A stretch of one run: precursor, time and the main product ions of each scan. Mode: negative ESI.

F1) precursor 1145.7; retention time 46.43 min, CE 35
865.4:23 937.9:40 939.0:33 1024.1:50 1041.2:999 1048.2:21 1076.4:30 1081.6:201 1098.1:174 1098.9:167 1101.7:26 1102.5:25 1106.6:31 1125.3:31 1126.5:25 1131.5:62 1143.0:80

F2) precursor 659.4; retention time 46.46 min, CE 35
599.3:999 600.3:331 613.2:21 615.2:143

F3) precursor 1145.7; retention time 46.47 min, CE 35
462.9:65 763.7:56 794.4:88 857.5:141 983.9:50 1006.1:80 1033.6:59 1041.0:999 1041.6:260 1063.3:69 1078.8:75 1081.2:87 1086.5:79 1097.3:57 1098.3:321 1099.0:580 1101.8:178 1126.4:85

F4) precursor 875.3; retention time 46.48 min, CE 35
625.8:36 668.2:92 710.0:234 727.8:999 828.7:856

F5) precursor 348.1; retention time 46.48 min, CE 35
207.0:999 208.1:38 278.9:33 290.9:326 304.0:999 305.1:71

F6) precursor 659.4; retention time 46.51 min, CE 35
599.4:999 600.4:367 615.2:67

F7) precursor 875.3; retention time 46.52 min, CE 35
625.9:31 668.2:100 710.1:207 727.8:999 828.7:791

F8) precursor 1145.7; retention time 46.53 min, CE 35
857.4:56 881.2:32 938.3:30 1041.3:999 1050.8:46 1058.7:52 1070.4:32 1077.3:45 1081.4:523 1097.1:202 1098.3:222 1099.1:354 1100.9:36 1107.3:67 1120.0:92 1123.6:435 1125.4:127 1127.5:78

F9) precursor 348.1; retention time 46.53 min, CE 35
207.0:998 208.1:46 278.8:25 290.9:386 304.0:999 305.1:72

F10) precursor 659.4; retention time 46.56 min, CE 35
590.0:31 599.3:999 600.3:414 613.6:28 615.3:84

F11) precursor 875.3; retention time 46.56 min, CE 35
625.8:51 668.1:96 710.0:228 727.8:999 828.7:759

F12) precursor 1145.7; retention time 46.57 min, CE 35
462.9:75 968.8:34 1005.4:42 1029.3:36 1032.6:54 1041.1:999 1070.8:61 1081.0:182 1081.8:61 1085.6:78 1086.3:48 1097.3:125 1098.8:394 1100.3:51 1105.3:38 1109.6:74 1116.3:90 1121.7:54

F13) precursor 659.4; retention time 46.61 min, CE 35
589.9:21 599.3:999 600.4:359 613.2:24 615.2:132

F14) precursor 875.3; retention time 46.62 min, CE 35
625.6:30 668.2:100 710.0:217 727.8:999 828.7:895

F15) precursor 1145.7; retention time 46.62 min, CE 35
767.5:56 840.4:47 854.5:73 955.9:51 967.3:53 976.9:128 991.3:57 1041.0:999 1041.6:877 1061.2:191 1075.6:128 1081.7:175 1098.4:509 1099.3:337 1107.3:124 1124.6:59 1126.0:132 1127.5:92

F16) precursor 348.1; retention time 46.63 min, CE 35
206.9:948 208.1:36 278.8:39 290.8:390 303.9:999 305.1:69

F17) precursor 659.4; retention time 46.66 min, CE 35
589.9:23 599.3:999 600.3:291 611.4:22 613.3:22 615.2:104

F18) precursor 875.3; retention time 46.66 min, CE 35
625.9:59 668.1:86 710.0:271 727.8:999 810.8:21 827.9:78 828.7:873

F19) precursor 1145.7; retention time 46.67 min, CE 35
364.0:23 796.0:29 822.7:37 831.4:36 857.6:65 992.5:61 1041.2:999 1057.3:31 1065.3:28 1074.6:24 1081.3:156 1098.6:268 1099.4:95 1119.9:25 1143.7:28

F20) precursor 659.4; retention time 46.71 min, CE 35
599.3:999 600.3:343 611.5:21 615.0:96

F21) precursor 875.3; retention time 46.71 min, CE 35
625.7:52 668.2:114 710.0:207 727.9:999 828.2:164 828.8:712

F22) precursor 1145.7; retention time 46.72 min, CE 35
728.7:52 844.5:40 907.4:51 1039.4:35 1041.2:999 1047.6:58 1052.3:74 1054.1:64 1054.9:49 1075.1:40 1081.5:130 1098.5:317 1099.3:231 1100.2:39 1102.4:35 1121.2:36 1123.1:41 1126.3:34

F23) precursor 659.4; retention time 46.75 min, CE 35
589.9:31 599.3:999 600.3:331 615.3:52

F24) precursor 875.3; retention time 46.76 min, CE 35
625.6:44 668.1:94 710.1:242 727.8:999 828.1:78 828.7:741

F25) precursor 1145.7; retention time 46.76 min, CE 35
530.7:76 856.7:85 857.3:115 930.4:57 984.7:65 1041.2:999 1045.1:97 1052.7:60 1066.1:89 1081.3:213 1092.3:76 1095.7:99 1098.2:227 1098.9:382 1107.7:79 1114.1:86 1122.9:97 1125.0:202

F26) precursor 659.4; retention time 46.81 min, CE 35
589.8:27 599.3:999 600.3:311 615.1:30

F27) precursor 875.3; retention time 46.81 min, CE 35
625.7:48 668.1:94 709.9:207 727.8:999 810.6:22 827.7:44 828.7:794

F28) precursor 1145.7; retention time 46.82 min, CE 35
601.0:26 857.3:145 887.2:30 936.9:29 941.6:33 1008.1:62 1039.8:33 1041.2:999 1052.5:37 1073.3:27 1076.9:54 1077.6:90 1081.6:180 1096.9:75 1098.1:225 1099.2:245 1101.3:66 1113.3:33

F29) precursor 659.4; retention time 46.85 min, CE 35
589.9:31 599.3:999 600.3:366

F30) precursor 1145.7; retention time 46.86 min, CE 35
406.0:65 412.8:27 988.6:45 999.8:34 1014.2:29 1041.1:999 1041.8:41 1052.6:36 1060.4:43 1081.5:181 1097.4:75 1098.2:171 1099.1:341 1100.0:56 1105.5:54 1107.1:29 1114.3:33 1125.9:116

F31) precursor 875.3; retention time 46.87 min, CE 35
625.8:46 668.1:99 710.1:198 727.9:999 827.9:86 828.8:746

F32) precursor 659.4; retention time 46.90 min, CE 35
599.3:999 600.3:333

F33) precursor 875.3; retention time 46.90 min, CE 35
625.7:41 668.1:84 710.0:219 727.8:999 828.7:816

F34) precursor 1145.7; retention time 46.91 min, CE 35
530.8:45 635.7:34 870.9:44 923.8:56 951.2:34 987.3:46 991.6:48 1040.6:188 1041.2:999 1042.2:70 1053.6:72 1062.2:50 1081.4:269 1098.4:260 1099.2:142 1107.9:39 1111.4:58 1122.7:82

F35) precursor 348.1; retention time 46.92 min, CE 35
207.0:987 208.1:53 278.9:24 291.0:361 304.0:999 305.1:71

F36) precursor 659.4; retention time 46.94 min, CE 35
589.9:33 599.3:999 600.4:322

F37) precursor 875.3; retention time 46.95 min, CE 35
625.7:40 668.1:93 710.1:228 727.8:999 828.7:831

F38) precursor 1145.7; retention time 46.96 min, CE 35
871.6:34 913.5:36 923.7:102 997.3:123 1041.2:999 1064.0:72 1079.0:57 1081.2:264 1084.4:68 1097.9:304 1098.9:474 1099.6:201 1102.1:41 1106.5:70 1108.4:54 1117.6:94 1126.4:37 1128.8:62

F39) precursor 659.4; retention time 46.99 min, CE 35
599.3:999 600.3:346 613.1:20

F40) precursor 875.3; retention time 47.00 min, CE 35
625.5:32 668.0:85 710.0:200 727.8:999 828.1:126 828.8:688

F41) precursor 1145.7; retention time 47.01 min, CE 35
530.8:33 584.7:45 624.2:30 804.1:29 857.3:42 859.3:38 922.4:20 937.9:43 987.4:25 1026.1:41 1038.3:53 1041.3:999 1081.4:160 1098.8:384 1101.1:66 1107.1:37 1111.4:28

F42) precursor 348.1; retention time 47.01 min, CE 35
207.0:957 208.1:64 279.0:46 290.9:354 304.0:999 305.0:91

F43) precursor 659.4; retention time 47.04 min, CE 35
589.8:25 591.9:20 599.2:999 600.3:336 613.4:28

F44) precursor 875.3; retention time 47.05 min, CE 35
625.8:51 668.2:94 710.1:188 727.8:999 828.7:802

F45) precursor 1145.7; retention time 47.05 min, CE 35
528.6:30 795.6:34 837.2:24 894.4:36 944.9:30 1041.2:999 1051.0:59 1052.7:29 1056.8:25 1077.6:21 1081.4:173 1091.5:28 1097.9:256 1099.0:279 1101.0:54 1107.5:49 1110.3:68 1122.0:76

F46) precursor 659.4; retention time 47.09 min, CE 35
589.9:32 599.3:999 600.4:368 614.3:40

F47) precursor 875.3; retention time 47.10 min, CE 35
625.8:51 668.1:105 710.0:217 727.8:999 828.7:830

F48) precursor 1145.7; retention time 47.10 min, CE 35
900.6:30 1011.5:32 1041.2:999 1047.9:39 1081.5:153 1098.8:302 1100.2:30 1101.5:24 1107.5:49 1109.2:89 1124.8:24

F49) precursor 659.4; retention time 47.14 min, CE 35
599.3:999 600.3:332 613.5:35 614.3:61

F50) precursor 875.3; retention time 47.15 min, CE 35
625.8:40 668.2:84 710.0:214 727.8:999 827.0:30 828.0:53 828.7:779

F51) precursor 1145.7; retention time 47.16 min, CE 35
805.1:41 857.2:124 899.6:39 923.0:55 925.0:76 960.2:33 961.2:31 972.4:44 974.3:53 1010.9:28 1041.3:999 1081.3:401 1098.5:258 1099.2:209 1107.9:98 1121.4:34 1126.2:78 1133.4:35

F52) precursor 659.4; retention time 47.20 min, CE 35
591.8:21 599.3:999 600.3:286 613.3:38 614.3:86

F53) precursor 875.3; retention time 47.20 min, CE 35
625.9:48 668.2:96 710.0:230 727.8:999 827.3:103 828.8:840

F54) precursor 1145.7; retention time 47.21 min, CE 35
521.3:35 857.5:119 921.9:66 967.6:65 984.6:68 1025.2:43 1041.3:999 1061.3:33 1078.3:109 1081.2:181 1081.8:45 1097.2:59 1098.0:40 1098.6:577 1100.0:100 1125.0:51 1125.9:65 1145.9:42

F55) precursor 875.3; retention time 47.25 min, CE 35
625.7:56 668.0:91 710.1:227 727.9:999 827.2:115 828.0:21 828.7:888

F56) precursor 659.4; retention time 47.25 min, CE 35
599.3:999 600.3:329 613.3:32 614.2:77

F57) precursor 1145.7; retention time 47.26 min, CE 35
636.5:60 758.2:27 857.4:40 889.6:27 931.3:75 981.3:36 1008.5:29 1041.2:999 1077.4:35 1081.4:141 1097.9:252 1098.8:238 1099.7:128 1112.0:28 1115.0:39 1123.7:93 1126.7:26 1144.1:51

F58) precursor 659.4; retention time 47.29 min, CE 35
599.3:999 600.3:340 613.2:21 614.2:54

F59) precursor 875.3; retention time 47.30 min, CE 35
626.0:47 668.1:111 710.1:257 727.2:114 727.8:999 810.6:20 827.2:121 828.1:85 828.8:851

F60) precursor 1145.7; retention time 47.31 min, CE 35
768.9:41 857.0:53 965.5:40 982.9:27 1007.5:31 1041.2:999 1076.3:81 1081.6:138 1098.6:337 1099.5:136 1102.2:29 1109.6:50 1110.3:40 1111.5:57 1123.1:33 1124.3:58 1125.6:42 1130.5:48

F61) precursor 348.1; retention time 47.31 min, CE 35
207.0:999 208.1:52 278.9:36 280.7:22 290.9:350 304.0:986 305.0:103 320.8:29

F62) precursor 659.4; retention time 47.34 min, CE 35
599.3:999 600.4:376 613.1:25

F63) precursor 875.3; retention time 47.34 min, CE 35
625.9:33 668.1:68 710.0:189 727.8:999 827.2:73 828.1:108 828.8:722

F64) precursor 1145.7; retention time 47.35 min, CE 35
546.9:38 857.4:86 1041.2:999 1044.9:52 1065.4:45 1076.5:100 1077.7:50 1078.5:38 1080.6:60 1081.4:213 1085.1:62 1097.0:49 1098.0:90 1099.0:349 1110.7:34 1120.6:46 1121.9:102 1126.9:49

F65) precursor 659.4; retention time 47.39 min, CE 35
590.0:24 599.3:999 600.2:323 613.1:33

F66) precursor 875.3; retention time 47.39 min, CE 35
625.8:60 668.1:96 710.0:230 727.8:999 810.5:21 827.3:33 828.7:929

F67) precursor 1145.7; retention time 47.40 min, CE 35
613.2:75 795.5:40 895.3:51 938.8:27 967.5:58 1040.6:179 1041.2:999 1047.9:38 1075.7:60 1076.6:47 1079.2:59 1081.4:94 1097.9:83 1099.0:360 1101.7:40 1107.6:24 1108.5:42 1114.0:46

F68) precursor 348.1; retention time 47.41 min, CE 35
206.9:995 208.1:38 279.0:20 290.9:324 304.0:999 305.0:64

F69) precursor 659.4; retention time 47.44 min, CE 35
589.9:21 599.3:999 600.4:350

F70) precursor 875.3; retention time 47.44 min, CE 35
625.7:49 668.2:78 710.0:230 727.8:999 827.0:20 828.1:65 828.8:778

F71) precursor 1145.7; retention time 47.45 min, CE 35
528.1:49 733.0:33 766.7:44 777.8:44 836.3:32 1024.7:40 1032.1:35 1041.3:999 1046.4:67 1048.8:28 1052.4:30 1076.9:33 1081.7:150 1097.1:158 1099.0:391 1101.6:30 1114.8:46 1131.1:30

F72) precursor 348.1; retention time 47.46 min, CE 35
207.0:885 208.1:38 278.8:33 290.8:366 304.0:999 305.1:49

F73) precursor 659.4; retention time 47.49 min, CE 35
589.8:21 599.4:999 600.3:335

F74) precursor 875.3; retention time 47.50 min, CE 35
625.7:57 668.2:120 710.0:261 727.8:999 828.7:962
